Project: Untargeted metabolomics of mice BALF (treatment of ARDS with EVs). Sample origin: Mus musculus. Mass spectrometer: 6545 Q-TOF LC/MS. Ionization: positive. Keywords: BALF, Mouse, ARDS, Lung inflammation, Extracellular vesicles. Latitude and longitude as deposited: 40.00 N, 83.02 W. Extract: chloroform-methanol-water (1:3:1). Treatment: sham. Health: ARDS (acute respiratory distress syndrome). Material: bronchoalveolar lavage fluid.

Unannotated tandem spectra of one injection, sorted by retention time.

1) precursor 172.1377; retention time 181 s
strong (>30%): 112.111
medium (5-30%): 58.063 68.983 69.035 70.066 108.952 122.941 124.958 126.092 127.096 135.940 136.931 140.958
weak (<5%): 69.050 85.944 118.923 153.976 154.963

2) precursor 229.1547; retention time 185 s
strong (>30%): 126.092 229.156
medium (5-30%): 69.035 70.066 70.980 84.960 98.060 118.924 136.931 142.085 157.950
weak (<5%): 61.038 95.048 123.119 124.073 168.996 169.134 174.989 180.986 182.013 184.959 196.857 210.910

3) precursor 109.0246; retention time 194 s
strong (>30%): 109.025
medium (5-30%): 76.929 79.012 80.990 90.980
weak (<5%): 91.039

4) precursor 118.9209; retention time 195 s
strong (>30%): 101.009 118.920
medium (5-30%): 86.965 88.998 90.902 90.988
weak (<5%): 60.986 62.982 68.981 72.936 74.953 84.959 86.956 97.952 101.047

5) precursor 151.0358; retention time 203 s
strong (>30%): 151.037
medium (5-30%): 84.958 132.890 132.903 133.027
weak (<5%): 90.998 114.989 118.981 120.986 122.947 130.962 132.958 140.959 141.943

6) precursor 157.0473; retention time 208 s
strong (>30%): 84.957 102.943 112.963 120.952 124.926
medium (5-30%): 79.977 85.951 90.902 92.901 92.954 120.924 138.918

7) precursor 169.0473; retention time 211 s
strong (>30%): 118.921 136.932
medium (5-30%): 108.976 116.917 118.945 119.007 124.960 140.958 154.942
weak (<5%): 55.019 57.031 68.982 75.001 78.966 80.994 84.959 121.005 122.949 133.024 136.973 151.051 152.072 154.024

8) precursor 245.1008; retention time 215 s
strong (>30%): 245.103
medium (5-30%): 61.039 80.947 82.064 84.960 98.984 134.082 136.061 136.926 145.030 149.928 153.870 162.920 174.889 181.007 184.974 194.860 194.955 198.908 208.991 226.902
weak (<5%): 142.952 180.914 183.008 195.030 200.945 208.933 212.922

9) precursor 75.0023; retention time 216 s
strong (>30%): 74.931 75.002
medium (5-30%): 74.981 75.025 75.046
weak (<5%): 75.082 75.223 75.290

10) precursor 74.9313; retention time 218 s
strong (>30%): 74.931
weak (<5%): 50.001 50.020

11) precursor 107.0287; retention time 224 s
strong (>30%): 59.008 74.931 75.002
medium (5-30%): 59.977 60.975 60.986 62.962 77.020 88.954 89.053 102.944
weak (<5%): 56.963 59.041 79.053 89.017

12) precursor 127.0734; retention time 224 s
strong (>30%): 75.002 76.929 76.997 95.008 109.026
medium (5-30%): 53.038 55.947 56.963 59.008 62.983 79.011 84.960 86.938 92.993 99.042 107.028 109.043
weak (<5%): 64.996 75.037
